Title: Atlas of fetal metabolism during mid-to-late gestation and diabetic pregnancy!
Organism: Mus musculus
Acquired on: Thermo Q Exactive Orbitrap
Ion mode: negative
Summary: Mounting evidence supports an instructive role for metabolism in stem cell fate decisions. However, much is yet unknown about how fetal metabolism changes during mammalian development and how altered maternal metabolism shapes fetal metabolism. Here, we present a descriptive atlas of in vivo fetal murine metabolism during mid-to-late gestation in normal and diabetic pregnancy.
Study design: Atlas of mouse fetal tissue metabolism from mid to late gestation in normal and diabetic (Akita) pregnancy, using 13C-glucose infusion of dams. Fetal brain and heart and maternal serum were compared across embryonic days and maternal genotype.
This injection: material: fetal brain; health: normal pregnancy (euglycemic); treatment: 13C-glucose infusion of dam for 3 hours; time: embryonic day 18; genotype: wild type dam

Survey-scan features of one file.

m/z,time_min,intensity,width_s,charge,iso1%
174.029,8.18,3.9e5,24,-,-
134.045,8.23,7.1e5,28,1,5
300.047,8.23,4.6e5,25,1,16
346.053,8.29,8.9e5,15,1,22
487.097,8.29,7.3e5,19,1,15
366.066,8.29,7.1e5,25,1,14
384.076,8.29,4.7e5,22,1,13
349.063,8.29,2.4e5,15,-,-
304.043,8.29,2.2e5,15,-,-
171.005,8.34,5.0e6,19,1,12
209.029,8.34,3.0e6,28,-,-
87.007,8.34,3.2e5,25,-,-
280.102,8.34,2.8e5,19,1,11
429.056,8.34,2.5e5,19,1,11
363.032,8.39,8.2e5,19,1,21
381.042,8.39,7.1e5,19,1,31
366.041,8.39,2.2e5,19,-,-
401.055,8.44,8.9e5,19,1,12
419.066,8.44,6.1e5,19,1,14
210.027,8.50,1.4e7,19,1,4
192.016,8.50,1.1e6,19,-,-
421.062,8.50,9.5e5,13,1,8
323.027,8.50,7.3e5,19,1,12
119.024,8.50,5.1e5,10,-,-
232.009,8.50,2.8e5,16,-,-
120.979,8.50,2.3e5,19,-,-
258.037,8.50,2.3e5,22,-,-
130.060,8.50,2.1e5,19,-,-
606.071,8.55,8.3e6,19,1,25
302.532,8.55,1.3e6,19,2,24
613.137,8.55,3.3e5,19,1,32
253.049,8.55,2.9e5,28,-,-
612.091,8.55,2.9e5,19,1,24
168.989,8.55,2.5e5,16,1,13
637.055,8.55,2.4e5,13,1,21
273.037,8.55,2.3e5,38,1,14
361.016,8.55,2.1e5,16,1,21
147.028,8.60,8.2e6,28,1,9
426.020,8.60,6.4e6,22,1,13
117.018,8.60,4.2e6,19,-,-
118.021,8.60,1.2e6,19,-,-
119.024,8.60,8.7e5,12,-,-
351.046,8.60,6.3e5,16,1,8
120.028,8.60,2.5e5,19,1,13
135.028,8.65,3.3e6,31,-,-
112.039,8.65,6.4e5,38,1,15
190.016,8.65,4.8e5,40,-,-
492.064,8.65,2.5e5,16,-,-
78.957,8.70,3.1e6,40,-,-
239.033,8.70,9.7e5,28,1,7
140.029,8.70,3.6e5,25,-,-
219.977,8.70,2.4e5,34,-,-
139.966,8.70,2.3e5,19,-,-
140.010,8.76,5.4e7,16,1,2
281.029,8.76,6.9e6,19,1,4
145.012,8.76,2.4e6,13,-,-
422.048,8.76,5.3e5,22,-,-
704.085,8.76,3.7e5,16,1,13
845.104,8.76,3.1e5,16,1,18
563.066,8.76,2.9e5,16,-,-
161.992,8.76,2.2e5,25,-,-
140.006,8.81,3.9e5,22,-,-
303.011,8.81,3.3e5,25,-,-
147.019,8.86,1.2e6,16,-,-
146.016,8.86,1.0e6,16,-,-
101.023,8.86,8.8e5,19,-,-
266.087,8.86,3.7e5,19,1,10
102.026,8.86,3.5e5,16,-,-
139.993,8.86,2.8e5,25,-,-
148.023,8.86,2.8e5,16,-,-
444.030,8.86,2.3e5,22,-,-
407.105,8.86,2.1e5,16,-,-
221.059,8.91,8.7e5,21,-,-
136.022,8.91,4.8e5,12,-,-
219.061,8.91,2.5e5,18,1,11
217.987,8.91,2.1e5,15,-,-
333.057,8.97,3.9e6,15,1,11
193.034,8.97,7.6e5,21,1,7
154.060,8.97,2.6e5,95,-,-
379.006,8.97,2.4e5,15,-,-
322.043,8.97,2.3e5,21,-,-
96.968,9.02,1.4e7,12,-,-
320.073,9.02,3.7e6,18,1,8
237.987,9.02,3.2e6,18,1,2
229.010,9.02,6.1e5,18,1,21
203.066,9.02,3.7e5,18,-,-
335.964,9.02,3.2e5,18,-,-
319.035,9.02,3.0e5,15,-,-
133.006,9.02,2.2e5,28,-,-
400.987,9.02,2.1e5,15,-,-
364.063,9.02,2.1e5,18,-,-
259.021,9.06,5.1e6,21,1,22
367.103,9.06,2.4e6,18,1,13
265.041,9.06,9.8e5,18,-,-
262.031,9.06,8.9e5,18,-,-
366.107,9.06,6.3e5,18,-,-
140.916,9.06,6.1e5,18,-,-
220.882,9.06,5.6e5,15,-,-
404.051,9.06,5.4e5,24,1,10
355.008,9.06,3.0e5,24,-,-
